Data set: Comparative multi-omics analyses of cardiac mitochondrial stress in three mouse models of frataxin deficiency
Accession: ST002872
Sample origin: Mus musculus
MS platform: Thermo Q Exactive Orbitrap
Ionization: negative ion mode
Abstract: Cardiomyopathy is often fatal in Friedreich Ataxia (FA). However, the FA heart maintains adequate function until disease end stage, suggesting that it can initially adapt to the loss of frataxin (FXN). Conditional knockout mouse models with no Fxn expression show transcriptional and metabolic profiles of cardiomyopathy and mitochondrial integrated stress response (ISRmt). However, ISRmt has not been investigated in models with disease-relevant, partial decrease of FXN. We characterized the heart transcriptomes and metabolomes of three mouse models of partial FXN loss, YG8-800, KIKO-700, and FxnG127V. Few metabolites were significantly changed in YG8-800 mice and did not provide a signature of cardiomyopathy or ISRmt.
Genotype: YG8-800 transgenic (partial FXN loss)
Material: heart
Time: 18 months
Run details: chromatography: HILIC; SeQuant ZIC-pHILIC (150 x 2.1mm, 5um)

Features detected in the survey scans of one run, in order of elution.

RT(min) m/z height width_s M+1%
10.06 191.011 3.4e4 20 -
10.06 264.058 3.2e4 6 -
10.08 307.113 4.1e5 6 -
10.08 155.059 3.8e5 10 7
10.08 209.030 3.5e5 36 -
10.08 188.021 2.3e5 8 -
10.08 132.030 1.8e5 10 -
10.08 271.102 1.4e5 7 -
10.08 436.165 1.1e5 7 -
10.08 174.041 1.0e5 12 -
10.08 283.068 7.3e4 10 -
10.08 190.018 7.1e4 7 -
10.08 89.021 7.0e4 23 -
10.08 381.132 6.3e4 7 -
10.08 238.108 6.1e4 16 -
10.08 88.988 4.3e4 11 -
10.08 138.031 4.3e4 19 -
10.08 290.088 4.2e4 12 -
10.08 95.014 3.9e4 12 -
10.08 149.010 3.4e4 124 -
10.08 241.217 3.4e4 27 -
10.08 83.014 3.4e4 13 -
10.08 119.030 3.3e4 14 -
10.08 201.077 3.3e4 17 -
10.08 110.072 3.2e4 7 -
10.08 200.054 3.1e4 6 -
10.08 143.046 3.1e4 16 -
10.10 140.986 2.7e5 32 -
10.10 237.124 2.6e5 14 19
10.10 170.043 2.1e5 10 -
10.10 94.981 1.8e5 10 -
10.10 161.009 1.4e5 16 -
10.10 323.079 1.4e5 16 -
10.10 331.113 1.3e5 5 -
10.10 217.057 7.8e4 11 -
10.10 173.045 6.3e4 14 -
10.10 190.039 5.9e4 6 -
10.10 189.077 5.8e4 12 -
10.10 121.039 5.6e4 80 -
10.10 328.027 4.7e4 6 -
10.10 227.093 4.6e4 25 -
10.10 341.072 4.2e4 6 -
10.10 165.019 4.1e4 19 -
10.10 140.046 4.0e4 17 -
10.10 292.016 3.9e4 7 -
10.10 378.072 3.9e4 13 -
10.10 160.025 3.7e4 14 -
10.10 188.093 3.5e4 11 -
10.10 111.045 3.0e4 19 -
10.10 429.050 3.0e4 20 -
10.10 169.051 2.9e4 10 -
10.10 130.998 2.8e4 10 -
10.10 109.000 2.8e4 16 -
10.10 177.032 2.8e4 11 -
10.12 96.970 3.2e5 11 -
10.12 268.104 2.3e5 8 -
10.12 301.059 2.3e5 6 -
10.12 71.014 2.1e5 16 -
10.12 85.029 1.6e5 46 -
10.12 166.018 1.5e5 17 -
10.12 98.967 1.1e5 11 -
10.12 208.985 1.1e5 10 -
10.12 184.028 9.9e4 8 -
10.12 386.146 6.9e4 6 -
10.12 430.110 6.1e4 5 -
10.12 136.991 6.0e4 25 -
10.12 253.987 5.9e4 12 -
10.12 255.077 5.9e4 5 -
10.12 159.041 4.7e4 10 -
10.12 236.077 4.1e4 14 -
10.12 130.957 4.1e4 5 -
10.12 322.082 3.5e4 13 -
10.12 87.045 3.4e4 25 -
10.12 124.971 2.8e4 13 -
10.14 277.059 3.9e5 6 -
10.14 226.996 3.4e5 11 -
10.14 191.067 3.3e5 8 -
10.14 172.958 1.7e5 10 -
10.14 116.929 1.6e5 10 -
10.14 181.966 1.5e5 6 -
10.14 379.069 1.4e5 12 -
10.14 137.987 1.4e5 41 -
10.14 209.067 1.3e5 11 -
10.14 353.096 1.0e5 7 -
10.14 236.065 8.5e4 6 -
10.14 86.025 8.2e4 18 -
10.14 99.006 7.0e4 16 -
10.14 315.093 5.8e4 8 -
10.14 406.902 5.6e4 8 -
10.14 511.161 5.6e4 5 -
10.14 226.012 5.6e4 12 -
10.14 232.979 4.5e4 7 -
10.14 135.945 4.5e4 17 -
10.14 424.055 4.4e4 5 -
10.14 104.035 4.4e4 17 -
10.14 308.099 3.7e4 5 -
10.14 178.072 3.6e4 8 -
10.14 124.051 3.0e4 22 -
10.16 170.997 3.1e5 12 -
10.16 167.013 3.1e5 7 -
